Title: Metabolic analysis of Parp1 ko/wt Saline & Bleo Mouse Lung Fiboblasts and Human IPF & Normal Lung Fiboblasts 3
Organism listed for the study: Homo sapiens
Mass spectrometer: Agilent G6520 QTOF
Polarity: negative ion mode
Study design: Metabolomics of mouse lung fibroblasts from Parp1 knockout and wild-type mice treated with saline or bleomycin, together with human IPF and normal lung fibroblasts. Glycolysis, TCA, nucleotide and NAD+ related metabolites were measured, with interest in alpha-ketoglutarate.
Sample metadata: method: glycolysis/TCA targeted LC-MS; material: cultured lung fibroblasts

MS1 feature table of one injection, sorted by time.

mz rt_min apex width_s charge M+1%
183.004 29.31 5.0e2 32 - -
1063.018 29.31 4.8e2 44 - -
310.901 29.33 7.6e2 19 - -
417.073 29.33 5.3e2 7 - -
248.043 29.34 1.1e3 61 - -
171.103 29.34 9.6e2 13 - -
177.042 29.34 7.1e2 18 - -
255.823 29.34 6.8e2 9 - -
195.906 29.34 6.2e2 9 - -
380.981 29.34 5.8e2 13 - -
138.018 29.36 6.3e2 38 - -
757.980 29.36 5.7e2 31 - -
311.908 29.38 5.1e2 34 - -
325.187 29.39 7.7e2 12 - -
416.092 29.39 5.1e2 9 - -
485.132 29.39 5.0e2 10 - -
969.000 29.41 6.1e2 26 - -
884.002 29.41 5.0e2 37 - -
265.147 29.43 1.0e3 63 - -
129.089 29.43 8.0e2 5 - -
305.014 29.43 6.6e2 23 - -
603.956 29.43 5.3e2 27 - -
171.139 29.44 1.3e3 9 - -
299.000 29.46 7.9e2 18 - -
225.076 29.46 5.7e2 6 - -
196.906 29.46 5.1e2 22 - -
351.220 29.46 5.0e2 22 - -
257.819 29.48 5.7e2 6 - -
435.082 29.49 1.1e3 115 - -
129.091 29.49 8.3e2 24 - -
297.243 29.49 4.9e2 13 - -
121.031 29.54 1.0e3 63 - -
263.054 29.54 8.6e2 48 - -
176.987 29.54 6.8e2 45 - -
715.970 29.54 4.8e2 21 - -
234.922 29.56 1.0e3 119 - -
257.238 29.56 5.3e2 62 - -
449.097 29.56 4.9e2 35 - -
271.157 29.58 7.9e2 13 - -
212.930 29.59 5.2e2 5 - -
151.050 29.59 4.7e2 12 - -
150.935 29.61 5.4e2 12 - -
185.154 29.61 5.1e2 8 - -
234.919 29.62 8.7e2 9 - -
940.997 29.62 6.2e2 28 - -
177.042 29.64 9.4e2 13 - -
585.341 29.64 4.7e2 17 - -
336.897 29.66 1.3e3 105 - -
581.957 29.67 1.3e3 108 - -
259.920 29.67 5.5e2 22 - -
1036.070 29.67 4.9e2 20 - -
1010.024 29.67 4.8e2 22 - -
487.292 29.67 4.7e2 8 - -
248.040 29.69 1.0e3 10 - -
292.888 29.69 6.1e2 7 - -
286.102 29.69 4.8e2 19 - -
396.861 29.72 5.8e2 11 - -
968.990 29.72 5.4e2 11 - -
223.017 29.74 5.2e2 15 - -
155.944 29.79 4.7e2 9 - -
171.102 29.81 9.6e2 38 - -
299.003 29.81 7.6e2 13 - -
249.977 29.82 5.9e2 14 - -
608.104 29.84 6.2e2 43 - -
255.818 29.84 5.1e2 13 - -
807.989 29.86 1.2e3 59 - -
253.218 29.86 9.1e2 39 - -
257.924 29.86 7.4e2 76 - -
177.038 29.86 7.1e2 5 - -
211.066 29.86 4.9e2 10 - -
248.042 29.89 9.3e2 20 - -
209.934 29.89 9.0e2 62 - -
314.908 29.89 6.1e2 10 - -
130.089 29.89 5.3e2 13 - -
325.184 29.91 9.5e2 38 - -
196.902 29.91 6.5e2 20 - -
608.093 29.91 5.9e2 7 - -
262.063 29.91 5.4e2 21 - -
364.890 29.91 5.0e2 25 - -
152.932 29.91 4.9e2 23 - -
269.247 29.92 6.1e2 7 - -
151.054 29.92 6.0e2 9 - -
112.985 29.92 4.9e2 9 - -
195.904 29.94 8.3e2 50 - -
257.819 29.94 6.3e2 13 - -
257.927 29.94 5.5e2 14 - -
978.977 29.99 9.4e2 21 - -
136.935 30.01 1.2e3 78 - -
174.990 30.01 7.4e2 15 - -
806.227 30.01 6.9e2 13 - -
249.973 30.01 6.6e2 18 - -
271.086 30.01 6.5e2 55 - -
603.957 30.01 5.0e2 26 - -
1080.011 30.01 4.9e2 36 - -
152.935 30.01 4.7e2 6 - -
253.019 30.02 5.8e2 10 - -
292.892 30.04 5.0e2 18 - -
1036.058 30.04 4.9e2 17 - -
351.220 30.04 4.7e2 9 - -
284.267 30.06 1.3e3 80 - -
